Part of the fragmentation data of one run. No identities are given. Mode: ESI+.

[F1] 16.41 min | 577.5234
strong: 295.1320 535.3867 | medium: 253.0988 296.1533 536.4104 575.3598 | weak: 211.0533 237.1327 238.2144 255.1863 265.1389 339.2469 393.2310 405.1496 533.2263 537.2999 537.4991 547.9324 558.5141 559.3787 560.4196 560.9178

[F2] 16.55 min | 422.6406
strong: 134.1036 336.2563 337.2553 | medium: 148.0944 195.1078 296.3026 322.1841 338.2868 350.2791 | weak: 119.9977 135.1289 162.1876 190.2087 196.0481 261.1609 294.1698 297.3123 323.1638 351.1948 364.3029 377.2776 404.3538 406.3832

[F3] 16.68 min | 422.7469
strong: 336.2466 | medium: 134.0936 148.0823 337.2721 350.3255 | weak: 135.1465 195.1494 296.2411 322.2641 338.2300 351.2769 364.3085

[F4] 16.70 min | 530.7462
strong: 512.4426 | medium: 296.3161 390.2909 470.4412 471.4377 513.4062 514.4434 | weak: 176.1927 217.0598 234.1690 297.3001 324.2402 338.3439 350.3308 351.4224 365.3427 380.4017 391.4038 394.4810 402.4031 403.3632 420.4370 430.3226 456.3979 474.3034 484.4066 502.4489 503.4398

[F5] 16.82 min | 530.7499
strong: 349.1423 512.3884 | medium: 296.3290 303.1917 351.2483 360.0694 364.4430 366.2758 390.4016 420.2826 442.4107 452.3001 467.2412 471.2632 472.2634 484.4820 486.2747 494.3926 511.2263 513.4102 514.4280 515.2460 519.8354 | weak: 188.9792 223.2093 295.0221 379.0553 485.3524

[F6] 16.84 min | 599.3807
strong: 371.1039 543.3583 555.2704 565.3878 | medium: 215.0530 308.2767 312.1167 317.1807 328.2718 331.1438 415.2279 422.2730 423.1738 428.4220 450.1607 511.2863 513.4906 537.2001 553.2755 554.4934 556.1693 561.5449 563.3318 579.5744 580.3118 582.2467 584.3344 589.6257

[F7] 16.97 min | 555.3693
strong: 327.1487 511.1792 538.4531 539.1233 | medium: 177.1156 213.0842 297.1188 297.3385 298.0969 305.2717 311.2576 331.2718 332.0218 361.2350 371.1944 378.2219 383.2719 470.1316 483.3075 498.3890 509.3180 512.1562 524.9678 526.0009 536.4891 537.1726 537.4504 553.3651

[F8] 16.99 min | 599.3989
strong: 507.4237 555.2087 565.4752 579.4556 | medium: 284.1049 313.1295 345.1765 351.1378 353.1529 371.1871 411.2093 428.4551 429.4582 431.0653 435.1468 455.3438 467.2752 493.2905 538.2827 538.4752 543.4200 554.3953 556.2263 568.9821 580.2769 580.5963 581.2509 583.4141

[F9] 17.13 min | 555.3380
strong: 297.1215 371.1506 511.1680 528.3634 536.3972 537.4487 539.0707 | medium: 190.1781 235.0098 247.1448 260.1814 310.2603 327.0764 365.3385 372.3954 465.3642 467.3473 519.3329 523.1807 525.0115 532.9597 535.5103 536.5801 538.4324 539.3203 542.0020 545.2097 553.6782

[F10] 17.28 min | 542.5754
strong: 354.3238 | medium: 159.0218 324.2812 355.3378 468.4295 469.4532 470.4156 483.2153 498.4427 524.2769 525.3695 | weak: 213.8818 277.1779 286.1156 328.3280 359.0530 372.8058 373.1154 398.3840 405.1166 441.3968 471.3902 474.4245 485.3205 498.1853 499.5482 523.1530 526.4114

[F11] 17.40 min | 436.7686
strong: 336.2644 350.2623 | medium: 134.1069 148.0533 195.0675 239.1435 337.2232 338.1934 351.2609 391.1725 | weak: 135.1273 204.0535 267.0863 310.2209 322.2032 323.1314 327.7093 352.3195 364.2400 365.2449 378.3227 388.3044 389.8759 392.2651 394.3269 406.3934 420.2223 420.7864

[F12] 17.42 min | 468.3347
strong: 239.0764 299.1760 328.2265 337.1486 339.1619 354.9725 380.3156 421.2458 433.7592 | medium: 181.0511 198.8964 283.1158 295.0709 299.7194 310.9994 326.1216 327.2411 334.1260 335.1436 341.1804 378.1710 383.2203 405.1635 426.2988 427.2967 433.2376 449.1462 451.3414

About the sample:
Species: Fungi
Acquired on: amaZon X
Preparation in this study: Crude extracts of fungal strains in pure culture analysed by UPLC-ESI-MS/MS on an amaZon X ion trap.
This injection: method: UPLC-ESI-MS/MS, amaZon X; setting: root endosphere isolate; material: crude extract of pure fungal culture
Data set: Metabolomics-based chemotaxonomy of root endophytic fungi - UPLC-ESI-MS/MS dataset
Tags: Endophytes, Fungi
